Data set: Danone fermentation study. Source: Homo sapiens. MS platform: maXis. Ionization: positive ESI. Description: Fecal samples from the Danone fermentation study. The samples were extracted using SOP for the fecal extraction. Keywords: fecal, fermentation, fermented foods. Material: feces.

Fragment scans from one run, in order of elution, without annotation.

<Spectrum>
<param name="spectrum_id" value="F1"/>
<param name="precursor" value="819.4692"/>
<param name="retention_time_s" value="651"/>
<mz_array>87.0450 683.5002 684.5010 747.5865 815.5574 815.6286 816.0532 816.5449 816.5829 817.6170</mz_array>
<intensity_array>0.400 0.669 0.547 0.331 0.816 0.335 1.000 0.323 0.331 0.449</intensity_array>
</Spectrum>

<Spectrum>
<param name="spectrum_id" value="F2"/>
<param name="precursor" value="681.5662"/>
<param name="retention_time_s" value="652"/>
<mz_array>337.1051 338.1091 365.1365 366.1411 367.1364 678.4149 679.4103 679.4537 679.5238 681.5660</mz_array>
<intensity_array>0.079 0.012 0.150 0.041 0.009 0.016 0.009 0.010 0.011 1.000</intensity_array>
</Spectrum>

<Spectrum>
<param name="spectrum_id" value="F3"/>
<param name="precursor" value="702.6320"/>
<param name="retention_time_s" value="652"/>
<mz_array>309.2802 310.2858 365.1386 698.9444 699.4796 699.5429 699.6252 699.9839 700.4835 702.6284</mz_array>
<intensity_array>1.000 0.202 0.200 0.290 0.154 0.184 0.064 0.207 0.107 0.359</intensity_array>
</Spectrum>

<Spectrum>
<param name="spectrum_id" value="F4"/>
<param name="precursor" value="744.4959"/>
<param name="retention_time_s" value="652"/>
<mz_array>309.2807 310.2801 676.5873 677.5781 725.4984 740.5976 741.4903 741.5620 742.8450 744.5015</mz_array>
<intensity_array>0.677 0.265 0.367 0.210 0.341 0.226 0.204 0.377 0.277 1.000</intensity_array>
</Spectrum>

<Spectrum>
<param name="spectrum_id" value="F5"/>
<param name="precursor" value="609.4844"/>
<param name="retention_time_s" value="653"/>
<mz_array>111.0816 303.1175 319.2246 327.2276 328.2241 427.3015 541.4667 606.3854 606.4363 609.4812</mz_array>
<intensity_array>0.047 0.055 0.047 1.000 0.076 0.048 0.060 0.061 0.055 0.790</intensity_array>
</Spectrum>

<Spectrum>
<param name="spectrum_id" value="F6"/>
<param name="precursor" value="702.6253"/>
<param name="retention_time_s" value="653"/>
<mz_array>101.0706 309.2800 310.2825 365.1392 698.9493 699.4643 699.5400 699.9752 700.5457 702.6272</mz_array>
<intensity_array>0.115 1.000 0.371 0.398 0.196 0.390 0.161 0.280 0.143 0.489</intensity_array>
</Spectrum>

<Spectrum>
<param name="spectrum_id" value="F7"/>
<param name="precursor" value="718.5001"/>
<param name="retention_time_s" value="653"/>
<mz_array>117.0895 215.1446 267.1822 273.1841 283.2634 403.2489 447.2979 467.3083 505.3370 715.5482</mz_array>
<intensity_array>0.247 0.151 0.161 0.145 1.000 0.243 0.212 0.316 0.176 0.308</intensity_array>
</Spectrum>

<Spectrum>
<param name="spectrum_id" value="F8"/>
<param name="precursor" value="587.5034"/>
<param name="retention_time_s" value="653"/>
<mz_array>85.0992 216.9314 283.2662 284.2747 301.2137 584.4027 584.4692 585.4454 585.4842 587.5120</mz_array>
<intensity_array>0.104 0.113 0.102 0.086 0.093 0.127 0.245 0.106 0.153 1.000</intensity_array>
</Spectrum>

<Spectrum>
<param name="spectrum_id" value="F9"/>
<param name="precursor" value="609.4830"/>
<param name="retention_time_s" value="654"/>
<mz_array>87.0441 164.9209 265.1401 283.2637 327.2283 328.1986 328.2335 329.2318 607.4814 609.4869</mz_array>
<intensity_array>0.077 0.087 0.043 0.047 0.663 0.045 0.164 0.069 0.045 1.000</intensity_array>
</Spectrum>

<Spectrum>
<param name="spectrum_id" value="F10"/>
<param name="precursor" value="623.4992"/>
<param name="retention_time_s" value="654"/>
<mz_array>283.1664 311.1975 339.1800 619.3553 620.3651 620.5287 621.4256 621.4702 621.5200 623.5045</mz_array>
<intensity_array>0.440 0.082 0.089 0.076 0.482 0.152 0.414 0.097 0.131 1.000</intensity_array>
</Spectrum>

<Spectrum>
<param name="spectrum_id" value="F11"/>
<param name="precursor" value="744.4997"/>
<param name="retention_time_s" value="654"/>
<mz_array>87.0431 309.2791 327.2266 609.4809 677.5786 725.4961 725.8314 742.5700 742.8461 744.4928</mz_array>
<intensity_array>0.255 0.726 0.217 0.405 0.214 0.309 0.191 0.189 0.239 1.000</intensity_array>
</Spectrum>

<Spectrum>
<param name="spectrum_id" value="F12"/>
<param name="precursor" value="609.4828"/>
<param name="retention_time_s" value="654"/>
<mz_array>87.0437 164.9181 226.9490 327.2268 328.2341 329.2285 523.0702 606.5024 607.5075 609.4853</mz_array>
<intensity_array>0.029 0.057 0.038 0.578 0.196 0.053 0.026 0.028 0.044 1.000</intensity_array>
</Spectrum>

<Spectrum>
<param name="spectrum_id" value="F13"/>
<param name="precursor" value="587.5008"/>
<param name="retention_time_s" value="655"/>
<mz_array>87.0465 158.9684 283.2625 305.2425 328.2321 584.4165 584.4685 585.1945 585.4803 587.5081</mz_array>
<intensity_array>0.103 0.090 0.321 0.088 0.086 0.084 0.261 0.086 0.161 1.000</intensity_array>
</Spectrum>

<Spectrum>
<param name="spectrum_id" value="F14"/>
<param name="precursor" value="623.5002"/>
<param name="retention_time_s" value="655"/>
<mz_array>283.1671 284.1770 620.3599 620.4206 620.4647 620.5295 621.4296 621.4860 621.5458 623.5019</mz_array>
<intensity_array>0.394 0.169 0.318 0.131 0.100 0.271 0.222 0.131 0.300 1.000</intensity_array>
</Spectrum>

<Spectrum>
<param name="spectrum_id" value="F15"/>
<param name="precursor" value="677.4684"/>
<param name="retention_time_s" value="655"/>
<mz_array>283.2638 327.2230 337.1039 338.1144 365.1370 366.1406 609.4852 610.4796 675.4514 677.4712</mz_array>
<intensity_array>0.799 0.234 0.564 0.091 1.000 0.218 0.312 0.106 0.121 0.176</intensity_array>
</Spectrum>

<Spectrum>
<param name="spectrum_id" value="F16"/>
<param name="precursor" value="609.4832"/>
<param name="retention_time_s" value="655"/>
<mz_array>87.0447 164.9214 283.2598 327.2271 328.2287 585.1268 606.4217 606.4756 606.5335 609.4832</mz_array>
<intensity_array>0.050 0.076 0.025 0.400 0.143 0.027 0.027 0.043 0.044 1.000</intensity_array>
</Spectrum>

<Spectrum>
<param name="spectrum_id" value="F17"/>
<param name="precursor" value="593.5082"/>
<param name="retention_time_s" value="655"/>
<mz_array>309.3271 310.3119 311.3163 327.3331 329.3438 338.3494 590.0637 591.4210 591.4968 593.5099</mz_array>
<intensity_array>0.055 0.483 0.070 0.102 0.043 0.043 0.059 0.041 0.112 1.000</intensity_array>
</Spectrum>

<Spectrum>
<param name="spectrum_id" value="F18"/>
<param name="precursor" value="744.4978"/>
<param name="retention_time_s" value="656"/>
<mz_array>87.0440 309.2778 310.2823 327.2207 609.4803 725.4875 741.5941 742.4988 742.8463 744.5011</mz_array>
<intensity_array>0.169 0.315 0.128 0.120 0.147 0.131 0.200 0.261 0.414 1.000</intensity_array>
</Spectrum>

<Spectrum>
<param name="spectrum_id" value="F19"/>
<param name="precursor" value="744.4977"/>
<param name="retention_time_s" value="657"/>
<mz_array>87.0447 703.5250 725.5086 725.8256 726.1715 741.5624 742.5093 742.5766 742.8454 744.4998</mz_array>
<intensity_array>0.150 0.122 0.087 0.114 0.087 0.130 0.250 0.101 0.353 1.000</intensity_array>
</Spectrum>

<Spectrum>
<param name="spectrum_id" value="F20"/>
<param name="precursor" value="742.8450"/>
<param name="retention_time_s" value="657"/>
<mz_array>87.0433 203.1220 401.2354 609.4849 739.5043 739.6063 740.5886 740.6265 741.1863 742.8454</mz_array>
<intensity_array>0.693 0.178 0.370 0.297 0.312 0.441 0.344 0.223 0.176 1.000</intensity_array>
</Spectrum>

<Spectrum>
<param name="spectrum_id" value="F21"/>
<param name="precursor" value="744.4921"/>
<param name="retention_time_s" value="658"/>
<mz_array>81.0300 87.0431 229.1441 309.2799 703.5248 725.8350 741.5673 742.5102 742.8475 744.4940</mz_array>
<intensity_array>0.051 0.108 0.050 0.066 0.120 0.097 0.157 0.232 0.234 1.000</intensity_array>
</Spectrum>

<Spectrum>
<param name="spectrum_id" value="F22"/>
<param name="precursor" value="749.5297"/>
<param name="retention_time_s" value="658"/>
<mz_array>703.5207 704.5272 705.5336 725.4929 725.8267 726.1572 745.4991 745.8461 747.4918 747.6200</mz_array>
<intensity_array>1.000 0.557 0.195 0.386 0.333 0.106 0.099 0.205 0.322 0.114</intensity_array>
</Spectrum>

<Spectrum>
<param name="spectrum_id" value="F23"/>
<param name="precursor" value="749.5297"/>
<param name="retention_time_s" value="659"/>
<mz_array>309.2778 703.5209 704.5266 725.5007 725.8278 745.5120 746.6581 747.4921 747.5939 749.5331</mz_array>
<intensity_array>0.106 1.000 0.448 0.348 0.236 0.099 0.075 0.126 0.202 0.083</intensity_array>
</Spectrum>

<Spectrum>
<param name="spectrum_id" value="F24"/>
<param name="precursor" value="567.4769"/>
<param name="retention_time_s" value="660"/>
<mz_array>226.9507 227.1398 282.2756 310.3095 362.9474 550.5414 560.0671 564.4055 565.5677 567.4779</mz_array>
<intensity_array>0.277 0.192 0.119 0.100 0.149 0.137 0.109 0.100 0.371 1.000</intensity_array>
</Spectrum>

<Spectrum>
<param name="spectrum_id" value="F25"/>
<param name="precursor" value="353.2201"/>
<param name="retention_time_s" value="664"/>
<mz_array>124.0876 148.0866 189.1123 213.1075 220.2151 230.1399 231.1398 274.2222 288.8782 353.2213</mz_array>
<intensity_array>0.219 0.299 0.073 0.038 0.047 1.000 0.142 0.053 0.040 0.063</intensity_array>
</Spectrum>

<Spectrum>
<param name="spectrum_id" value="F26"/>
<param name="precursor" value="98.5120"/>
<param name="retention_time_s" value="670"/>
<mz_array>77.9982 80.9743 87.0045 88.0069 88.1216 89.0074 90.9466 96.0101 96.0455 97.0094</mz_array>
<intensity_array>0.097 0.023 1.000 0.063 0.028 0.032 0.088 0.780 0.039 0.126</intensity_array>
</Spectrum>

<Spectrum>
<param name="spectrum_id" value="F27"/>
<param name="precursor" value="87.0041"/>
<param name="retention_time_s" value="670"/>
<mz_array>77.9996 87.0053</mz_array>
<intensity_array>0.050 1.000</intensity_array>
</Spectrum>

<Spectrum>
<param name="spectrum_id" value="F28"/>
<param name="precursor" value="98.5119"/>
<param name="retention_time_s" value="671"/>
<mz_array>77.9971 80.9727 86.0077 87.0040 88.0040 90.9467 95.0127 96.0090 96.1066 97.0095</mz_array>
<intensity_array>0.069 0.035 0.030 0.546 0.037 0.026 0.094 1.000 0.023 0.136</intensity_array>
</Spectrum>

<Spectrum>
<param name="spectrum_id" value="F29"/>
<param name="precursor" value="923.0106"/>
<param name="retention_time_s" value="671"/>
<mz_array>247.9324 321.9292 433.9441 453.9512 565.9616 677.9775 678.9711 789.9905 790.9943 923.0139</mz_array>
<intensity_array>0.154 0.146 0.080 0.106 0.214 0.457 0.079 0.572 0.086 1.000</intensity_array>
</Spectrum>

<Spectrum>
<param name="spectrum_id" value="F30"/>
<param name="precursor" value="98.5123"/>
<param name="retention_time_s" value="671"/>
<mz_array>74.9461 77.9991 79.0034 86.0068 87.0049 88.0036 89.0020 90.9489 94.9972 96.0085</mz_array>
<intensity_array>0.038 0.028 0.041 0.028 1.000 0.101 0.028 0.101 0.026 0.657</intensity_array>
</Spectrum>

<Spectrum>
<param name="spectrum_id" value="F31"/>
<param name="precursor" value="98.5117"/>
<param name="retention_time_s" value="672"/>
<mz_array>74.8729 77.9980 78.9986 86.0071 87.0046 90.9450 90.9631 95.0134 96.0100 97.0085</mz_array>
<intensity_array>0.033 0.083 0.046 0.064 0.734 0.044 0.039 0.037 1.000 0.155</intensity_array>
</Spectrum>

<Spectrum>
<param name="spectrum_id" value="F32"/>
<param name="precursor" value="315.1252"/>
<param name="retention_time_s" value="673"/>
<mz_array>105.0330 108.9195 149.0590 150.0647 151.0648 154.9361 252.9292 261.8975 270.9319 287.9230</mz_array>
<intensity_array>0.106 0.019 1.000 0.113 0.019 0.020 0.031 0.032 0.028 0.019</intensity_array>
</Spectrum>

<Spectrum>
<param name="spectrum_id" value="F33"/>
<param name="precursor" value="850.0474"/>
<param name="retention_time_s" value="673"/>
<mz_array>246.9198 319.9338 451.9444 563.9624 653.1707 675.9738 808.0006 809.0023 833.3477 850.0453</mz_array>
<intensity_array>0.080 0.095 0.083 0.101 0.077 0.289 1.000 0.333 0.067 0.212</intensity_array>
</Spectrum>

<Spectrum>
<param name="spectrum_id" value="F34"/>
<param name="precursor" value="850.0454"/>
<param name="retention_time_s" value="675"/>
<mz_array>120.9668 317.9347 431.9567 607.9787 675.9809 785.3632 807.9211 808.0014 809.0085 850.0452</mz_array>
<intensity_array>0.059 0.050 0.070 0.044 0.046 0.049 0.056 1.000 0.204 0.500</intensity_array>
</Spectrum>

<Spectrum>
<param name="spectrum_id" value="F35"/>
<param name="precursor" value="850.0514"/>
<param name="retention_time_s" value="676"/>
<mz_array>229.7724 245.9383 256.9710 451.9533 675.9749 768.6302 779.5814 807.9987 808.9963 850.0479</mz_array>
<intensity_array>0.052 0.108 0.055 0.043 0.130 0.047 0.050 1.000 0.095 0.377</intensity_array>
</Spectrum>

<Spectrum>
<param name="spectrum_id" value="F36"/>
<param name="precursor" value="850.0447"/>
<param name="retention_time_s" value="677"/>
<mz_array>245.9431 411.9414 563.9694 675.8840 675.9767 677.0072 735.4580 807.9990 808.9995 850.0444</mz_array>
<intensity_array>0.038 0.056 0.091 0.039 0.059 0.039 0.039 1.000 0.114 0.272</intensity_array>
</Spectrum>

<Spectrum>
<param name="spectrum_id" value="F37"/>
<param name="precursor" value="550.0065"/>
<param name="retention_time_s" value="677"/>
<mz_array>115.9594 131.9739 133.9707 151.9787 453.9567 526.9952 527.4988 527.9999 529.0002 536.9966</mz_array>
<intensity_array>0.166 0.116 0.397 0.120 0.092 1.000 0.236 0.215 0.096 0.110</intensity_array>
</Spectrum>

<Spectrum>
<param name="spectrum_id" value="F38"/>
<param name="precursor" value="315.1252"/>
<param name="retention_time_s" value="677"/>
<mz_array>105.0338 106.0371 136.9314 149.0599 150.0639 151.0689 266.9097 287.8654 293.9095 302.8669</mz_array>
<intensity_array>0.125 0.022 0.024 1.000 0.139 0.025 0.027 0.024 0.020 0.029</intensity_array>
</Spectrum>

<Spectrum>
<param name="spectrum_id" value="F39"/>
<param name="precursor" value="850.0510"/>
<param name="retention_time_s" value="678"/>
<mz_array>245.9454 299.9228 543.9727 563.9653 675.9969 807.9066 807.9997 809.0033 836.9019 850.0448</mz_array>
<intensity_array>0.066 0.056 0.056 0.092 0.136 0.076 1.000 0.155 0.062 0.172</intensity_array>
</Spectrum>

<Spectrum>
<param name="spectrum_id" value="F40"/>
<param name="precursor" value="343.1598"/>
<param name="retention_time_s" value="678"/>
<mz_array>105.0348 161.0094 163.0764 164.0784 197.0496 286.8730 287.8776 295.8734 300.8810 304.2267</mz_array>
<intensity_array>0.319 0.038 1.000 0.147 0.042 0.061 0.047 0.042 0.060 0.038</intensity_array>
</Spectrum>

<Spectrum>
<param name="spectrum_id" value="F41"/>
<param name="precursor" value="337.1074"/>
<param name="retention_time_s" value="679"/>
<mz_array>98.9834 199.0703 232.8776 250.8760 250.8965 304.8547 312.8367 314.8721 330.8485 337.1062</mz_array>
<intensity_array>0.035 0.030 0.046 0.027 0.026 0.026 0.104 0.036 0.217 1.000</intensity_array>
</Spectrum>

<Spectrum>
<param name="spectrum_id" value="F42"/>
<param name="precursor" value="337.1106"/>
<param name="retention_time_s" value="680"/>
<mz_array>98.9828 116.9985 250.8799 272.8801 290.8770 312.8354 314.8709 330.8465 332.8498 332.8842</mz_array>
<intensity_array>0.400 0.117 0.356 0.108 0.127 0.182 0.208 1.000 0.211 0.148</intensity_array>
</Spectrum>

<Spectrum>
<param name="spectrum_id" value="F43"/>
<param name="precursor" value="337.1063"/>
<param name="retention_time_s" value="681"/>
<mz_array>98.9839 208.8701 232.8699 250.8813 267.8884 310.8699 312.8310 314.8849 330.8481 337.1070</mz_array>
<intensity_array>0.035 0.027 0.039 0.071 0.032 0.047 0.034 0.037 0.270 1.000</intensity_array>
</Spectrum>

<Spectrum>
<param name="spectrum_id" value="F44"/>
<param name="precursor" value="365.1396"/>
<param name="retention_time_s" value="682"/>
<mz_array>100.0763 105.0345 149.0341 288.8282 290.8856 295.8811 314.8721 322.2011 339.8923 365.1373</mz_array>
<intensity_array>0.052 0.076 0.059 0.062 0.060 0.089 0.105 0.054 0.068 1.000</intensity_array>
</Spectrum>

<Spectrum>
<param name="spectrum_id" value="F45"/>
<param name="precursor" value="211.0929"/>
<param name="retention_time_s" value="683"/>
<mz_array>105.0328 149.0615 150.0625 170.9144 175.9656 188.9256 193.9415 195.0117 195.1304 205.9808</mz_array>
<intensity_array>0.245 1.000 0.124 0.091 0.082 0.210 0.089 0.079 0.093 0.082</intensity_array>
</Spectrum>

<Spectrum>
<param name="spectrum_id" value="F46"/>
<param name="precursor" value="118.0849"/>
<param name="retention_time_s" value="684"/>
<mz_array>94.9421 113.0371 118.0853</mz_array>
<intensity_array>0.089 0.078 1.000</intensity_array>
</Spectrum>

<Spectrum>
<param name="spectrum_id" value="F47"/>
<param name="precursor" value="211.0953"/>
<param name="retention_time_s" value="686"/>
<mz_array>105.0340 125.9849 149.0585 163.1407 168.9271 188.9204 191.9335 197.9672 205.1379 205.9318</mz_array>
<intensity_array>0.491 0.066 1.000 0.058 0.061 0.201 0.108 0.071 0.135 0.063</intensity_array>
</Spectrum>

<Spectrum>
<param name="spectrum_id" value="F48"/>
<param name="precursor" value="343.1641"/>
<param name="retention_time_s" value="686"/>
<mz_array>79.9328 98.9821 105.0321 106.0416 163.0750 164.0785 232.9861 256.9407 304.3564 325.3408</mz_array>
<intensity_array>0.048 0.041 0.137 0.049 1.000 0.203 0.044 0.041 0.039 0.043</intensity_array>
</Spectrum>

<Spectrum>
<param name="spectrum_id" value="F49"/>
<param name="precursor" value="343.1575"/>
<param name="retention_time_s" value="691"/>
<mz_array>105.0333 163.0757 164.0779 165.0836 244.9481 274.8970 284.7993 300.8853 307.8629 320.0246</mz_array>
<intensity_array>0.233 1.000 0.185 0.029 0.033 0.029 0.026 0.051 0.033 0.029</intensity_array>
</Spectrum>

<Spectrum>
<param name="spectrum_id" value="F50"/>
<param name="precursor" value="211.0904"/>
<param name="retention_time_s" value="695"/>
<mz_array>85.1026 105.0333 131.9727 133.0994 144.0003 149.0615 185.0123 188.9238 190.9576 206.9334</mz_array>
<intensity_array>0.076 0.435 0.073 0.152 0.073 1.000 0.079 0.096 0.079 0.124</intensity_array>
</Spectrum>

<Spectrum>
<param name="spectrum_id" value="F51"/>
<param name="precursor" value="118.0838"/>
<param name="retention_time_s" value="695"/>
<mz_array>81.0344 85.9464 113.9624 118.0863</mz_array>
<intensity_array>0.073 0.082 0.179 1.000</intensity_array>
</Spectrum>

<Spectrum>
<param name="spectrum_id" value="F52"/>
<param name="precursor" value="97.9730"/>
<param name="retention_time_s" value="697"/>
<mz_array>80.9756 87.0029 88.9519 96.0104</mz_array>
<intensity_array>0.301 1.000 0.349 0.735</intensity_array>
</Spectrum>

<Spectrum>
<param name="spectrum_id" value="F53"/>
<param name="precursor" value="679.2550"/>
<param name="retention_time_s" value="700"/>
<mz_array>233.0779 337.1065 338.1102 365.1342 366.1397 494.7421 508.9333 524.7321 616.5144 632.6760</mz_array>
<intensity_array>0.089 1.000 0.098 0.821 0.271 0.095 0.081 0.087 0.084 0.089</intensity_array>
</Spectrum>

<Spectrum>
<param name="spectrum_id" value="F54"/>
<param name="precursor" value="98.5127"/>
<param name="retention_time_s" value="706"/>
<mz_array>82.9930 86.0043 87.0044 90.9452 96.0097</mz_array>
<intensity_array>0.215 0.208 0.873 0.141 1.000</intensity_array>
</Spectrum>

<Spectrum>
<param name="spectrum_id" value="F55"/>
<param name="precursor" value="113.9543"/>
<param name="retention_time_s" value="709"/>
<mz_array>85.0637 90.9466 100.9439 108.0092 108.9585</mz_array>
<intensity_array>0.064 1.000 0.220 0.092 0.134</intensity_array>
</Spectrum>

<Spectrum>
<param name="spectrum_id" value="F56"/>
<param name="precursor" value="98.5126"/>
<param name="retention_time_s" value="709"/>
<mz_array>79.0185 86.0079 87.0044 96.0100</mz_array>
<intensity_array>0.074 0.180 0.407 1.000</intensity_array>
</Spectrum>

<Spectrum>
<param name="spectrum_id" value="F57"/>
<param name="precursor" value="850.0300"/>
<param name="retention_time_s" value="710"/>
<mz_array>318.9240 355.0842 635.9601 675.9796 721.3339 780.6479 787.6168 807.9017 808.0007 809.0037</mz_array>
<intensity_array>0.054 0.054 0.062 0.061 0.056 0.054 0.061 0.079 1.000 0.268</intensity_array>
</Spectrum>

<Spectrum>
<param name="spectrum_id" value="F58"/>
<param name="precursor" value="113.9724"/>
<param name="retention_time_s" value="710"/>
<mz_array>90.0016 90.9473 91.9464 100.9439 104.9505 108.9598</mz_array>
<intensity_array>0.055 1.000 0.047 0.133 0.045 0.298</intensity_array>
</Spectrum>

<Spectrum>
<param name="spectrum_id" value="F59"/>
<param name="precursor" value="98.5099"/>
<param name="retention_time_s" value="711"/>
<mz_array>77.9995 80.9727 87.0034 90.9468 95.0146 96.0094</mz_array>
<intensity_array>0.070 0.172 0.662 0.105 0.078 1.000</intensity_array>
</Spectrum>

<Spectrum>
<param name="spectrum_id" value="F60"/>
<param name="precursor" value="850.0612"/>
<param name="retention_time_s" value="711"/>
<mz_array>182.9704 246.9260 299.9268 403.9545 576.8765 675.9884 808.0035 808.9783 809.0242 810.0072</mz_array>
<intensity_array>0.093 0.060 0.098 0.055 0.058 0.108 1.000 0.126 0.179 0.109</intensity_array>
</Spectrum>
